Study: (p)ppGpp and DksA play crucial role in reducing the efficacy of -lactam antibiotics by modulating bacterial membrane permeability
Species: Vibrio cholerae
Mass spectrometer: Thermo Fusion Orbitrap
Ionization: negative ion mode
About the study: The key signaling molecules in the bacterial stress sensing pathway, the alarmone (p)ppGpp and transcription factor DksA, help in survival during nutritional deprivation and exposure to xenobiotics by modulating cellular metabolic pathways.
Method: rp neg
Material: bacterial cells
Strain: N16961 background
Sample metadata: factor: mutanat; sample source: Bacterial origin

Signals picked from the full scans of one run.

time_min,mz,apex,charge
8.94,328.9039,1.2e4,-
8.94,376.9037,1.2e4,-
8.94,289.0281,1.2e4,-
8.94,297.0170,1.2e4,-
8.94,284.9248,8.5e3,-
8.97,166.0509,3.7e4,-
8.97,104.9537,3.6e4,-
8.97,433.0117,3.3e4,-
8.97,401.0418,2.1e4,-
8.97,380.9993,2.0e4,-
8.97,308.9164,1.9e4,-
8.97,227.0112,1.9e4,-
8.97,220.9843,1.8e4,-
8.97,146.9613,1.8e4,-
8.97,389.0252,1.4e4,-
8.97,477.0379,1.1e4,-
8.97,375.9852,1.0e4,-
8.97,551.0162,9.3e3,-
9.00,287.0125,3.1e4,-
9.00,343.0194,2.7e4,-
9.00,368.8898,1.8e4,-
9.00,271.0175,1.2e4,-
9.00,269.0219,1.2e4,-
9.00,402.9850,1.1e4,-
9.00,409.9954,1.1e4,-
9.00,277.0114,1.0e4,-
9.00,275.0124,9.9e3,-
9.00,507.0287,9.5e3,-
9.03,283.0014,3.1e4,-
9.03,367.0198,2.6e4,-
9.03,353.0245,1.6e4,-
9.03,321.0141,1.5e4,-
9.03,301.0077,1.4e4,-
9.03,459.8844,1.4e4,-
9.03,359.9927,1.3e4,-
9.03,462.8789,9.6e3,-
9.03,266.9863,9.1e3,-
9.06,272.9968,3.4e4,-
9.06,303.0074,3.0e4,-
9.06,344.9966,2.9e4,-
9.06,307.0186,2.8e4,-
9.06,433.0480,2.6e4,-
9.06,371.0150,2.3e4,-
9.06,347.0136,2.1e4,-
9.06,221.0820,2.1e4,-
9.06,391.8969,1.9e4,-
9.06,316.9869,1.8e4,-
9.06,527.0347,1.5e4,-
9.06,527.8716,1.2e4,-
9.06,383.0512,1.0e4,-
9.06,384.8623,1.0e4,-
9.06,377.0246,8.9e3,-
9.09,284.9968,3.8e4,-
9.09,419.0324,3.7e4,-
9.09,332.9981,3.6e4,-
9.09,335.0137,3.2e4,-
9.09,312.9904,2.8e4,-
9.09,323.9095,2.6e4,-
9.09,319.0186,2.3e4,-
9.09,397.0305,1.5e4,-
9.09,429.0368,1.5e4,-
9.09,396.8913,1.1e4,-
9.12,451.0023,3.9e4,-
9.12,162.9823,3.0e4,-
9.12,315.0075,2.7e4,-
9.12,214.9938,2.6e4,-
9.12,286.9923,2.3e4,-
9.12,174.0019,2.1e4,-
9.12,342.9838,2.0e4,-
9.12,318.9984,1.9e4,-
9.12,293.0027,1.7e4,-
9.12,160.9760,1.7e4,-
9.12,375.0258,1.5e4,-
9.12,430.9285,1.2e4,-
9.12,484.9880,1.2e4,-
9.12,325.9065,1.2e4,-
9.12,228.9029,1.0e4,-
9.15,389.0055,3.6e4,-
9.15,258.9812,3.2e4,-
9.15,365.0042,3.1e4,-
9.15,240.9288,2.3e4,-
9.15,588.8980,2.2e4,-
9.15,445.0114,2.1e4,-
9.15,292.9826,1.5e4,-
9.15,270.9812,1.4e4,-
9.17,401.9257,3.7e4,-
9.17,465.0179,3.5e4,-
9.17,497.0240,2.9e4,-
9.17,404.9806,2.3e4,-
9.17,447.0274,2.3e4,-
9.17,463.0385,1.7e4,-
9.17,372.9743,1.7e4,-
9.17,299.0124,1.7e4,-
9.17,295.0018,1.5e4,-
9.17,327.0077,1.4e4,-
9.17,101.9336,1.1e4,-
9.20,302.9874,3.6e4,-
9.20,294.9536,3.3e4,-
9.20,406.9958,3.1e4,-
9.20,290.9874,2.6e4,-
